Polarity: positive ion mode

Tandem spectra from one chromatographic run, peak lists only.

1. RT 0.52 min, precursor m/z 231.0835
strong (>30%): 231.0835
medium (5-30%): 112.9878 117.0490 125.0953 128.0578 135.0455 140.0687 144.1035 147.0509 188.1253 195.1014 200.0583 205.0256 212.0633 212.1634 214.1049 215.0566 215.0856 215.1500
weak (<5%): 86.0948 100.0440 115.0392 143.0698 146.9705 184.1227 190.9671 201.0427

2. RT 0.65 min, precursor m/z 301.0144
strong (>30%): 186.0904 221.0575 223.0555
medium (5-30%): 102.9463 184.0734 185.0914 187.1029 205.0419 221.1029 222.0608 257.2336 299.0590 299.1205 301.0132
weak (<5%): 95.0480 114.0567 123.0455 169.0719 179.0750 192.1351 194.1115 204.0361 207.0766 216.0730 219.0457 228.9766 258.9748 263.0931

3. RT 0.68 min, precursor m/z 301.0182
strong (>30%): 221.0596
medium (5-30%): 102.0904 134.0746 184.0710 185.0792 186.0901 219.0426 222.0596 223.0556 301.0208
weak (<5%): 95.0104 101.0572 157.0167 168.0579 169.0614 176.0717 186.0302 186.0474 199.0995 207.0365 211.0883 226.9239 242.0396 253.1217 261.0112 275.0065 283.1228 285.1548

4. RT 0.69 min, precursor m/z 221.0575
strong (>30%): 186.0872
medium (5-30%): 97.0629 99.0473 107.0582 108.0678 111.0432 132.0541 141.0551 141.9567 144.0200 145.0532 147.0805 159.9698 165.0550 166.0195 167.1063 176.1008 176.1217 177.0473 182.9912 185.0796 185.1196 190.9622 191.0372 197.0494 201.0628 204.0663 219.0472

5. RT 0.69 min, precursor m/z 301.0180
strong (>30%): 186.0888 221.0596
medium (5-30%): 169.0636 185.0819 204.0299 205.0345 219.0466 220.0466 222.0589 223.0550 232.0072 275.0095
weak (<5%): 89.0438 98.9522 127.0360 130.0453 135.0381 155.0247 157.0649 157.0898 165.0604 171.0991 184.0391 200.9899 207.0294 234.0252 251.0590 283.1755

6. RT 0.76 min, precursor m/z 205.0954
strong (>30%): 188.0701
medium (5-30%): 85.0265 116.0533 118.0631 125.0565 136.0735 143.0725 144.0628 144.0795 146.0602 160.0916 187.0958 188.0989 189.0735 205.0921
weak (<5%): 81.0383 86.0589 103.0116 134.0658 142.0623 145.9354 146.0802 147.0634 169.0838 181.0249 183.9192 186.1054 194.9966

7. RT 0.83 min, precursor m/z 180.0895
strong (>30%): 171.0860 180.0899
medium (5-30%): 84.9577 95.0464 103.0725 108.9957 111.9692 114.0870 115.9603 116.9638 118.0441 120.9793 121.0385 137.0484 138.9617 146.9741 148.0331 151.1092 157.9680 159.0669 160.0570 164.0698 165.0491

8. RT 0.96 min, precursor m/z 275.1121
strong (>30%): 275.1088
medium (5-30%): 94.0565 107.0720 115.0736 136.9324 140.1097 153.0915 154.9326 157.0844 159.0922 174.9535 176.0518 184.9995 185.9898 186.0173 189.0244 190.0263 217.0968 238.0500 249.0278 250.9804 251.9926 257.0080 259.1183 271.0226
weak (<5%): 116.0808 174.1067 223.1364

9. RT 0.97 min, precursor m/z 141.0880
strong (>30%): 97.0640 141.0918
medium (5-30%): 99.0825 105.0641 113.0806 113.0910 113.9655 114.0994 117.0372 118.0415 123.0792 124.0850 125.0737 127.0518
weak (<5%): 84.9588 85.0657 95.0858 100.9417 107.0809 118.1105 125.0967 132.9484

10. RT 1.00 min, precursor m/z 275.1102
strong (>30%): 275.1087
medium (5-30%): 106.0548 125.0953 139.0380 156.9819 159.1041 160.0009 161.0119 170.0322 175.0767 192.9553 195.0568 200.1230 213.0466 217.1081 229.0232 244.0958 249.0474 251.0111 256.1353
weak (<5%): 204.0111 209.0511 235.0915 241.0127

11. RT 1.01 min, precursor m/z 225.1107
strong (>30%): 225.1106
medium (5-30%): 85.0279 89.0573 95.0477 109.1034 125.0587 139.0385 151.0771 158.9635 159.9702 161.0133 175.0580 179.0270 179.0562 182.0306 185.0490 207.0610 209.1574
weak (<5%): 130.0396 133.0661 141.9618 155.9442 157.0854 183.0139 191.0692 204.0146 207.0299

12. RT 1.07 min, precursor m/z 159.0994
strong (>30%): 97.0638 141.0896
medium (5-30%): 81.0657 90.9423 95.0880 99.0799 100.0147 111.0792 113.0966 116.0636 123.0816 125.0050 128.9514 137.0303 150.9790
weak (<5%): 97.9954 101.0617 108.9563 113.9600 117.9588 121.0406 132.0782 135.9485 146.9578

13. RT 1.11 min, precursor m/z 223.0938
strong (>30%): 223.0916
medium (5-30%): 141.9537 163.0218 195.0563 197.0805 206.1498 207.1427
weak (<5%): 87.0367 95.0379 121.1033 132.9602 139.0524 146.0569 149.0242 156.9403 167.1066 182.9932 183.0619 190.9839 201.0284 204.1038 211.0252

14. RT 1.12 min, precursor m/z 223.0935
strong (>30%): 223.0900
medium (5-30%): 129.9730 154.9380 159.1204 162.0916 179.1561 191.0515 205.0835 208.0191
weak (<5%): 81.0710 125.0969 129.9968 130.0132 130.9973 145.0686 148.0562 149.1268 156.0762 159.9701 161.0001 165.0871 178.0884 181.0767 182.9718 182.9896 207.0608 213.9868 221.0170

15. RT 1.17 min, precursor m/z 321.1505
strong (>30%): 303.1458 321.1517
medium (5-30%): 85.1054 95.0881 99.0787 113.0545 117.0513 135.0167 145.0132 145.0455 167.0715 167.1014 169.0397 175.0046 192.9371 195.0868 201.1489 206.9788 212.0639 218.0556 226.0773 227.0640 255.0917 262.9850 263.0649 289.0006 304.1401 319.1602

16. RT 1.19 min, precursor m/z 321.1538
strong (>30%): 303.1405 321.1530
medium (5-30%): 93.0712 138.0449 140.0755 159.0412 166.0485 169.0486 180.0532 226.9985 234.0505 239.0563 240.0576 243.0379 259.0247 271.0893 271.9535 273.1156 279.9835 281.9973 282.9813 287.0591 292.1126 295.8892 302.1367 304.0686 319.1343 319.2006

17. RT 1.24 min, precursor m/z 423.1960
strong (>30%): 223.0954 225.1089 291.0868
medium (5-30%): 139.0382 149.1020 224.0944 258.0746 265.1078 289.0644 292.0917 313.2033 357.2025 395.9453 421.1879
weak (<5%): 182.0930 198.9478 207.0982 221.0762 249.0168 259.0232 260.1110 266.9944 272.0131 333.0306 343.9942 344.1115 404.2368 414.9577

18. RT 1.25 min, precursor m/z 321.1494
strong (>30%): 303.1399 321.1525
medium (5-30%): 97.0279 107.0668 126.0441 150.0636 163.0683 177.0568 189.0944 190.0879 210.0545 211.0101 218.0788 238.8748 239.0648 242.1110 244.1185 251.0789 251.9501 251.9893 254.0901 264.8794 274.1418 276.1741 278.2223 282.1155 304.1422 319.1419

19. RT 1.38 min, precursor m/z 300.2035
strong (>30%): 283.1719
medium (5-30%): 89.0590 122.0636 133.0845 134.0919 147.0806 158.9777 177.1089 238.0742 239.1496 241.0275 250.0777 255.0342 281.0154 281.1368 283.1298 284.1758
weak (<5%): 87.0432 173.0286 173.1023 178.0582 186.9597 193.0042 201.0191 211.0031 241.0018 266.9645 281.1980

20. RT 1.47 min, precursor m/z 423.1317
strong (>30%): 139.0380 223.0947 291.0855
medium (5-30%): 123.0420 147.0410 161.0562 165.0491 167.0689 167.1052 172.9862 217.0420 222.9666 224.0945 225.0786 225.1095 238.0681 255.1242 273.0728 274.9619 292.0916 297.1316 341.9888 407.0394 421.1734
weak (<5%): 111.0452 163.0734 213.1245 228.8964

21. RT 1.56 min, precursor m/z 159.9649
strong (>30%): 138.0460 139.0520 146.0429 148.0561
medium (5-30%): 82.0626 97.9698 99.0821 112.9562 113.0948 113.9613 123.0812 125.0983 126.0477 128.0311 128.9457 129.0391 130.9505 131.9706 132.9592 135.0246 135.9390 137.0374 141.0894 141.9574 150.9642 153.9601 154.9829 159.9683

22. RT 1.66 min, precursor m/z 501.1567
strong (>30%): 501.1597
medium (5-30%): 151.0384 167.0630 182.0665 185.0791 215.0303 217.0394 225.0390 225.1073 238.0238 241.0637 260.1457 269.0686 277.9902 279.9410 283.1516 289.0690 291.0721 299.1510 306.0942 337.0669 341.1193 369.1248 441.3184 470.1377
weak (<5%): 279.0046 357.0515 401.0582

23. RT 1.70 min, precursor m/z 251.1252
strong (>30%): 251.1237
medium (5-30%): 83.0483 84.9647 86.0950 89.9377 114.9651 117.9340 123.0442 151.0363 163.1156 164.9657 171.1002 177.1011 179.0600 189.0946 190.0107 190.0920 191.0293 196.0735 198.9314 202.0335 205.0543 209.0662 210.0670 220.0770 225.0110 229.0205 233.0818

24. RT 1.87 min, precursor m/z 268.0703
strong (>30%): 85.0288 117.0665 124.9812 142.9824 154.0629 160.1135 165.0855 167.0656 169.0748 170.0499 171.0672 185.0139 185.0739 189.0928 192.0933 194.0446 198.0704 198.9651 212.9795 222.1623 231.0978 234.9790 238.0963 239.0918 241.9482 242.1968 260.0579 261.0132

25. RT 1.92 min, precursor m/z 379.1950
strong (>30%): 379.1909
medium (5-30%): 151.0249 158.9457 185.0788 193.9925 195.1028 209.0774 219.0992 247.1081 292.0756 356.9984 377.1732
weak (<5%): 83.0486 125.0696 139.0357 227.0737 242.0620 244.1215 248.1654 257.0213 259.0663 286.0151 287.0493 310.0233 315.0929 317.2287 318.1928 358.1108

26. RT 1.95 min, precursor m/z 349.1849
strong (>30%): 185.0802 349.1830
medium (5-30%): 153.0538 154.0627 186.0824
weak (<5%): 110.0346 125.0263 125.0562 134.0577 151.0988 161.0652 170.0589 178.0361 187.0634 197.0582 209.0774 220.9727 226.0949 237.0401 245.1105 250.0772 301.1195 312.2162 319.0032 331.1973 332.0719 333.1120 347.1918

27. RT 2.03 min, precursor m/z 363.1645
strong (>30%): 363.1627
medium (5-30%): 111.0454 185.0842 305.1575
weak (<5%): 125.0597 149.0533 162.0844 167.0673 181.0472 183.0962 196.0461 198.0692 217.0600 241.1228 244.0783 246.1195 247.0735 260.0629 269.0890 275.1160 297.0364 299.0176 314.1098 315.0888 320.1118 343.0744 347.1737 361.1864

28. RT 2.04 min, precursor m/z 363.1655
strong (>30%): 363.1616
medium (5-30%): 165.0506 261.0694 305.1638 347.1766
weak (<5%): 125.0529 131.0885 145.1033 165.1229 178.0615 183.1365 192.9816 193.0547 199.0575 206.0853 209.0793 211.0649 212.0492 245.0747 265.1138 266.0810 278.9778 302.1120 309.1767 333.1376 347.0825 357.0607 361.1093

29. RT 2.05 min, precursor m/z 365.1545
strong (>30%): 363.1640 365.1591
medium (5-30%): 89.0592 223.0549 235.0924 253.0423 292.9576 305.1516 333.1758 362.1416
weak (<5%): 104.0713 124.0657 145.0153 167.0680 169.0454 183.0339 196.0990 221.1293 229.0485 243.0420 256.0774 300.6826 311.0587 320.0924 321.1784 347.0782 357.0501 357.0774

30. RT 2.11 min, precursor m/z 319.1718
strong (>30%): 319.1739
medium (5-30%): 317.1170 317.1576
weak (<5%): 98.9746 125.0591 134.0788 135.0431 151.0400 159.1140 163.0416 166.0690 173.1179 179.0631 197.0714 206.1224 208.0993 209.0808 209.1144 210.0523 210.0838 233.0459 241.0167 243.0844 249.1096 265.1518 278.0493 303.0846 317.0930

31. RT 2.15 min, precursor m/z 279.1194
strong (>30%): 279.1233
medium (5-30%): 83.0515 123.0744 126.1004 136.0581 144.9589 149.0242 162.0694 171.1167 176.0952 181.0795 187.0977 190.0492 193.0102 197.0761 198.9733 205.1271 209.1068 211.9720 221.0901 222.0425 230.1678 237.1086 243.1570 249.1096 257.0382 261.0881 275.0479

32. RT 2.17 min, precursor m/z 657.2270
strong (>30%): 271.0306
medium (5-30%): 99.0433 156.0076 172.0997 207.1339 212.1156 221.0867 255.1650 272.0374 279.1162 283.1158 297.0674 319.1302 321.1978 365.2008 392.1615 399.2089 406.1244 409.1803 426.8303 437.1532 492.5798 495.8495 510.1537 513.2821 562.1031 607.8889 617.3818

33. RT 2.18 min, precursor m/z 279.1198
strong (>30%): 279.1216
medium (5-30%): 113.0888 123.0764 133.0983 135.1153 139.0393 140.9842 141.0842 146.1043 149.0976 156.0001 160.0781 161.1402 177.0821 181.1226 196.9657 205.0797 210.9796 211.0636 221.0788 237.1164 243.1258 259.0609 270.0942 271.0276 271.0929 273.9570 277.1108

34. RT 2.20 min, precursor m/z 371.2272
strong (>30%): 89.0584 133.0854 177.1124 371.2285
medium (5-30%): 87.0425 90.0618 107.0454 134.0899 221.1398 239.1456 265.1622 283.1775 309.1913 327.1995 369.1863
weak (<5%): 85.0251 93.0699 95.0481 152.0624 157.0752 179.1200 200.9274 275.1297 284.1813 299.1427 317.1050 323.0277 340.1996

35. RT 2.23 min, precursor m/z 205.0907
strong (>30%): 205.0898
medium (5-30%): 139.0536 141.0895 161.0628 163.0263 183.0791
weak (<5%): 87.9991 101.0220 101.0565 105.0684 115.0455 117.9892 121.9697 123.0811 131.0038 140.0463 149.0929 153.9545 156.0885 159.0357 167.1234 169.1265 171.9524 174.0705 177.0850 189.0445 196.0060 201.0543

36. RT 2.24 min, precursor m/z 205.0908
strong (>30%): 205.0892
medium (5-30%): 149.0947 161.0645 183.0795
weak (<5%): 92.0481 95.0811 109.0408 119.0821 121.0838 129.0695 139.0504 140.0282 143.0031 145.0206 149.0792 161.1029 162.0628 162.1034 163.0274 167.0112 172.0984 174.0743 178.9910 179.0436 189.0429 189.0666 190.0480 191.0618

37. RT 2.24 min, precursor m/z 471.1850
strong (>30%): 469.1667 471.1859
medium (5-30%): 140.0488 140.1188 167.0726 181.0459 181.0881 209.0880 214.0690 243.0764 250.9981 259.0754 425.1428 451.1931 468.2516 469.2111 469.2496
weak (<5%): 182.1027 210.0878 234.0218 243.1019 256.0563 286.0845 297.0702 332.9773 346.7140 356.0978 426.1577

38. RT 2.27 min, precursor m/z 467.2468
strong (>30%): 467.2457
weak (<5%): 88.0463 184.0751 186.1676 207.0575 210.0926 213.1132 219.1012 226.0765 239.1244 241.0761 242.1111 243.0820 251.0039 251.1262 281.1322 283.1460 287.1481 292.0868 294.0628 295.1097 307.1115 357.0756 366.8161 381.1050 384.1458 449.1943 465.2220

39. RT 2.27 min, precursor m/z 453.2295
strong (>30%): 453.2303
medium (5-30%): 237.1091 394.0771 409.1748 435.2212 436.2284 451.2138
weak (<5%): 121.1029 128.0606 153.0210 167.0720 173.0570 196.1056 206.0831 216.0212 225.1102 225.1295 233.0610 267.1564 272.0225 277.0945 281.1337 292.0919 294.1698 314.1412 321.0940 348.1494 365.0681

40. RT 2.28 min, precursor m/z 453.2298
strong (>30%): 453.2312
medium (5-30%): 167.0735 435.2166 436.2270 451.2115
weak (<5%): 110.0592 124.9998 150.1041 155.0714 179.0686 184.0748 196.0713 197.1049 199.0075 223.1029 233.0866 239.0905 273.0388 326.1884 354.1011 359.0116 387.1047 409.1441 412.2506 432.1791 437.2289 451.1115 451.7040

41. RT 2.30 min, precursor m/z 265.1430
strong (>30%): 265.1403
medium (5-30%): 107.0515 113.0610 121.0620 124.0274 125.0927 133.1023 135.0790 147.0741 151.1082 159.1184 164.0660 169.0983 172.0803 175.0742 187.1086 189.0935 193.0639 193.0860 199.1087 205.1170 209.1192 223.1332 229.1189 234.0664 246.0627 247.1280 249.1123

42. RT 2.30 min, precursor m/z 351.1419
strong (>30%): 351.1413
medium (5-30%): 85.0290 87.0427 107.0472 130.0524 139.0720 139.1115 165.0538 171.0378 173.0604 193.9871 195.0770 207.0894 210.0291 222.0477 230.0796 232.1060 238.1670 249.0515 269.1366 285.1148 295.0262 295.1937 307.1392 315.1108 335.1888 349.1149 349.1787

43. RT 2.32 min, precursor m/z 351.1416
strong (>30%): 351.1413
medium (5-30%): 87.0435 96.0401 121.1072 123.9086 125.0539 136.0758 140.1055 147.0821 150.0704 151.0990 154.0636 155.9818 183.0992 230.0200 233.0276 271.0835 305.0925 312.1161 314.1445 317.1549 321.1294 339.0582 349.1598
weak (<5%): 98.0950 180.0405 216.0654 321.0902

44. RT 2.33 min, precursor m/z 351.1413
strong (>30%): 351.1422
medium (5-30%): 207.0995 254.9901 330.9673 349.1842
weak (<5%): 88.0449 118.9416 120.0953 121.0640 138.0560 149.0639 155.0515 169.1005 177.0860 185.0389 202.1195 205.0421 222.0856 238.0265 273.0864 282.0118 295.1265 298.0621 314.9850 315.1794 319.1176 333.1032 349.1010

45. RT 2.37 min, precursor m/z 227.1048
strong (>30%): 227.1025
medium (5-30%): 161.0648 183.0746 189.0379 205.0894 207.0515 209.1559
weak (<5%): 79.0515 113.9632 121.0592 123.0771 126.0455 139.0312 145.0182 145.0995 147.0761 147.9281 149.1382 151.1107 163.0278 174.0773 196.0862 198.0396 203.0661 207.0844 209.1167 210.1510 216.0069

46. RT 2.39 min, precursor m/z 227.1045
strong (>30%): 227.1043
medium (5-30%): 161.0648 183.0789 205.0903
weak (<5%): 81.0671 83.0457 117.9437 123.0764 126.0380 126.9829 127.0771 133.1011 139.1123 147.0470 149.1042 151.1121 153.0859 163.0299 173.1230 181.0395 189.0443 191.1445 196.0078 204.9649 207.0548 208.0816 209.1548 225.1031

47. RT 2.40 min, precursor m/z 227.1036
strong (>30%): 227.1041
medium (5-30%): 109.0999 139.0531 151.1095 183.0792 191.1419 209.1595
weak (<5%): 86.0282 95.0522 97.0992 100.0430 123.0774 128.9498 130.0460 133.0985 137.0408 139.1087 149.0999 151.0639 154.1102 161.0622 175.0256 189.0439 198.0699 205.0847 207.1363 209.1176 210.1592

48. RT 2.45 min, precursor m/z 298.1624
strong (>30%): 298.1642
medium (5-30%): 115.0364 193.1380 237.1098 251.0684 258.0759 279.1359 279.1655 296.1519
weak (<5%): 83.0605 86.0943 102.0909 119.0846 133.0636 136.0449 145.0497 145.1004 160.0405 166.0758 167.1267 199.0732 202.0269 228.0772 251.1078 251.1322 278.1423 280.1399 281.1010

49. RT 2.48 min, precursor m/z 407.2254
strong (>30%): 407.2249
medium (5-30%): 405.2108
weak (<5%): 79.0525 89.0573 94.0656 113.0659 151.0343 151.1089 159.1131 165.0550 169.0735 178.9623 188.0837 193.0484 196.0738 197.0674 241.1214 243.1308 262.2188 286.0717 298.0574 300.1414 320.6782 326.1097 330.0706 339.9511 389.1306 405.2567

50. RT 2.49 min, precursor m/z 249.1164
strong (>30%): 249.1156
medium (5-30%): 161.0657 163.0300 187.0794 205.0875 207.0523 227.1044 233.0727
weak (<5%): 107.0469 124.9788 126.9980 128.0473 129.0648 145.0151 157.0332 167.0719 169.1339 170.0903 171.9695 172.0505 183.0796 186.0760 196.0869 198.0656 201.0610 202.0655 203.7736 233.0471

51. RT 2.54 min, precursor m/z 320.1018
strong (>30%): 167.0693 249.1117 269.0099
medium (5-30%): 81.0323 132.9557 140.9552 141.0695 153.0187 159.0831 167.0438 171.1267 174.9694 175.9765 179.0730 186.9701 203.0733 204.0747 221.1165 230.9553 233.0418 238.0556 250.1145 253.9850 265.1519 270.0178 270.0446 277.0343 281.0148
